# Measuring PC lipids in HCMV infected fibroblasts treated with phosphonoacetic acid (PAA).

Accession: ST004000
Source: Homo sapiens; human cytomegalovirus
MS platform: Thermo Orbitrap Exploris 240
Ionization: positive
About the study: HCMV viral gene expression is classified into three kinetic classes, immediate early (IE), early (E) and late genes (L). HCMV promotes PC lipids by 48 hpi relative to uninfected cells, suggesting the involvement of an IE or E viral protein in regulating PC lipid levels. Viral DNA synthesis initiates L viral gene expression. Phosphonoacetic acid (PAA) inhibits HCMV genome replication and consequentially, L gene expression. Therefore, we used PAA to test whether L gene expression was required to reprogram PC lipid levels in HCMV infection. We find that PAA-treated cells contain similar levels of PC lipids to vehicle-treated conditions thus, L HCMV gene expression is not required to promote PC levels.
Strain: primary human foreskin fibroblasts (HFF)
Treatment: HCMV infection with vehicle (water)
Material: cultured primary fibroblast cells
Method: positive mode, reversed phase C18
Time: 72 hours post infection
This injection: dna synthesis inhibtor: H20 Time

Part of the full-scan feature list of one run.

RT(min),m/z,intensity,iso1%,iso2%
21.44,641.8875,1.2e5,-,-
21.44,312.3261,9.5e4,-,-
21.44,217.1070,6.8e4,-,-
21.46,482.8914,1.1e5,-,-
21.46,550.2589,7.4e4,-,-
21.46,547.4184,7.3e4,-,-
21.46,209.0809,6.0e4,-,-
21.48,453.7847,2.6e5,-,-
21.48,274.2740,1.2e5,-,-
21.48,379.0139,9.5e4,-,-
21.48,448.3418,8.9e4,-,-
21.49,686.2013,1.8e5,38,-
21.49,518.3839,1.7e5,-,-
21.49,589.7596,1.4e5,-,-
21.49,738.5494,9.4e4,-,-
21.49,570.4574,9.3e4,-,-
21.49,363.7899,8.9e4,-,-
21.49,709.8751,8.9e4,-,-
21.49,563.9283,6.6e4,-,-
21.51,530.4203,8.3e4,-,-
21.51,467.3823,8.1e4,-,-
21.51,220.2060,7.1e4,-,-
21.51,540.4466,6.5e4,-,-
21.51,556.4419,6.3e4,-,-
21.52,753.5682,1.2e5,-,-
21.52,694.7182,1.1e5,-,-
21.52,496.4197,8.7e4,-,-
21.52,592.4576,6.2e4,-,-
21.54,521.7722,2.4e5,-,-
21.54,531.8529,1.9e5,-,-
21.54,393.0658,9.6e4,-,-
21.54,549.8763,8.7e4,-,-
21.54,444.4047,7.7e4,-,-
21.54,362.9261,7.5e4,-,-
21.54,566.8882,6.5e4,-,-
21.56,514.8447,2.4e5,-,-
21.56,533.4392,9.0e4,-,-
21.56,612.1817,7.0e4,-,-
21.57,465.8416,8.9e4,-,-
21.57,724.5336,8.4e4,-,-
21.57,835.2388,7.9e4,-,-
21.57,533.4027,7.0e4,-,-
21.59,593.5977,7.3e4,-,-
21.59,470.8453,7.1e4,-,-
21.59,208.2059,6.1e4,-,-
21.60,820.5214,9.0e4,-,-
21.62,285.1539,1.9e5,-,-
21.62,726.5022,9.4e4,-,-
21.62,515.8465,8.7e4,-,-
21.62,803.8693,7.7e4,-,-
21.62,476.3734,6.4e4,-,-
21.64,479.8937,1.5e5,-,-
21.64,581.8297,1.4e5,-,-
21.64,453.4779,1.1e5,-,-
21.64,626.2823,9.0e4,-,-
21.64,574.4467,7.5e4,-,-
21.64,906.2586,7.2e4,-,-
21.65,562.4465,9.8e4,-,-
21.65,862.6465,8.2e4,-,-
21.65,410.7879,8.1e4,-,-
21.65,561.4343,7.8e4,-,-
21.65,298.2111,7.2e4,-,-
21.67,221.1171,1.0e5,-,-
21.67,566.8884,9.4e4,-,-
21.67,468.3890,7.8e4,-,-
21.67,549.8763,7.8e4,-,-
21.68,481.8890,6.3e5,-,-
21.68,614.4832,9.9e4,-,-
21.68,707.4910,9.6e4,-,-
21.68,419.3158,9.4e4,-,-
21.68,556.4421,8.6e4,-,-
21.68,496.4196,6.4e4,-,-
21.70,470.8117,3.1e5,-,-
21.70,300.0722,7.9e4,-,-
21.70,213.2043,6.6e4,-,-
21.70,520.4359,6.4e4,-,-
21.72,705.4211,8.7e4,-,-
21.72,220.2060,6.8e4,-,-
21.72,775.7655,6.3e4,-,-
21.73,573.8999,3.1e5,-,-
21.73,530.8689,1.1e5,-,-
21.73,545.4393,9.2e4,-,-
21.73,422.3265,8.7e4,-,-
21.73,712.4865,8.2e4,-,-
21.73,680.7026,7.5e4,-,-
21.73,512.8488,6.5e4,-,-
21.75,467.8368,3.6e5,-,-
21.75,424.8398,7.7e4,-,-
21.75,234.1851,7.1e4,-,-
21.75,510.0520,6.7e4,-,-
21.75,427.8144,6.4e4,-,-
21.77,578.4411,1.1e5,-,-
21.77,533.4025,9.6e4,-,-
21.77,266.2227,8.4e4,-,-
21.78,257.1875,4.0e5,-,-
21.78,562.4018,8.6e4,-,-
21.78,574.9025,7.5e4,-,-
21.78,240.2322,6.7e4,-,-
21.80,408.7875,1.8e5,-,-
21.80,535.8242,1.6e5,-,-
21.80,571.9047,9.5e4,-,-
21.80,563.9287,6.9e4,-,-
21.81,310.2311,5.3e5,-,-
21.81,210.2046,3.7e5,-,-
21.81,471.7956,2.0e5,-,-
21.81,691.4053,8.5e4,-,-
21.81,298.2113,7.4e4,-,-
21.81,592.4569,6.8e4,-,-
21.81,540.4467,6.1e4,-,-
21.83,432.2802,1.9e5,-,-
21.83,707.4911,9.1e4,-,-
21.83,496.4199,6.5e4,-,-
21.85,476.3066,4.5e5,17,-
21.85,832.5059,9.0e4,-,-
21.85,510.8571,7.7e4,-,-
21.85,625.2367,6.6e4,-,-
21.86,520.3325,7.4e5,18,-
21.86,920.5582,2.2e5,37,-
21.86,636.3800,1.8e5,-,-
21.86,592.3538,1.6e5,-,-
21.86,1068.6464,1.6e5,48,-
21.86,876.5314,1.6e5,44,-
21.86,207.1855,8.8e4,-,-
21.86,543.8420,7.3e4,-,-
21.86,491.3087,6.0e4,-,-
21.88,564.3588,8.1e5,27,-
21.88,608.3850,7.9e5,20,-
21.88,318.2444,1.3e5,-,-
21.88,587.3663,1.1e5,73,-
21.88,565.8548,8.8e4,-,-
21.88,352.8975,7.4e4,-,-
21.88,223.1805,6.7e4,-,-
21.88,578.3379,6.1e4,-,-
21.89,652.4113,5.3e5,31,-
21.89,964.5841,1.3e5,-,-
21.89,724.4326,9.8e4,-,-
21.89,1112.6731,9.5e4,-,-
21.89,872.6510,9.0e4,-,-
21.89,1156.6987,6.7e4,-,-
21.91,696.4376,3.8e5,25,-
21.91,549.4161,6.8e4,51,-
21.93,557.3481,1.1e5,-,-
21.93,306.2905,1.1e5,-,-
21.93,812.4850,9.7e4,-,-
21.93,446.8877,9.5e4,-,-
21.93,513.3221,8.5e4,-,-
21.93,815.5857,7.5e4,-,-
21.93,237.1962,7.1e4,-,-
21.93,379.9166,7.1e4,-,-
21.93,908.2581,6.9e4,-,-
21.94,740.4637,3.0e5,33,-
21.94,784.4900,2.1e5,26,-
21.94,624.8475,9.8e4,-,-
21.94,401.2623,9.7e4,-,-
21.94,488.8723,7.6e4,-,-
21.94,535.3346,7.1e4,-,-
21.96,365.1053,1.2e5,-,-
21.96,534.3115,6.5e4,-,-
21.97,430.9136,3.7e5,-,-
21.97,828.5166,1.6e5,43,-
21.97,582.8623,9.6e4,-,-
21.97,423.2752,8.4e4,48,-
21.97,583.8788,8.1e4,-,-
21.97,515.8914,6.6e4,-,-
21.97,578.4413,6.4e4,-,-
21.99,872.5421,1.7e5,48,-
21.99,467.3011,1.4e5,70,-
21.99,828.8100,9.2e4,-,-
21.99,960.5948,9.0e4,68,-
22.01,566.8883,3.0e5,-,-
22.01,916.5685,1.2e5,-,-
22.01,445.2882,1.1e5,53,-
22.01,295.9565,9.9e4,-,-
22.01,906.8259,9.1e4,-,-
22.01,718.8372,6.7e4,-,-
22.01,288.9219,6.4e4,-,-
22.02,294.9388,4.9e5,-,-
22.02,362.9262,3.3e5,-,-
22.02,226.9515,3.0e5,-,-
22.02,634.8758,2.9e5,-,-
22.02,702.8634,2.4e5,-,-
22.02,489.3143,2.0e5,39,-
22.02,770.8506,1.5e5,-,-
22.02,533.8422,1.3e5,45,-
22.02,511.8291,1.2e5,53,-
22.02,651.8663,8.6e4,-,-
22.02,974.8130,8.3e4,-,-
22.02,1004.6216,7.8e4,-,-
22.02,481.2990,6.5e4,-,-
22.04,498.9011,2.6e5,-,-
22.04,838.8381,1.3e5,-,-
22.04,692.8352,7.7e4,-,-
22.04,278.2455,7.6e4,-,-
22.04,675.9214,6.1e4,-,-
22.05,514.8750,7.8e4,-,-
22.05,896.7970,7.8e4,-,-
22.07,511.3274,2.1e5,30,-
22.07,533.3403,2.1e5,-,-
22.07,577.3669,2.0e5,75,-
22.07,473.2514,1.2e5,-,-
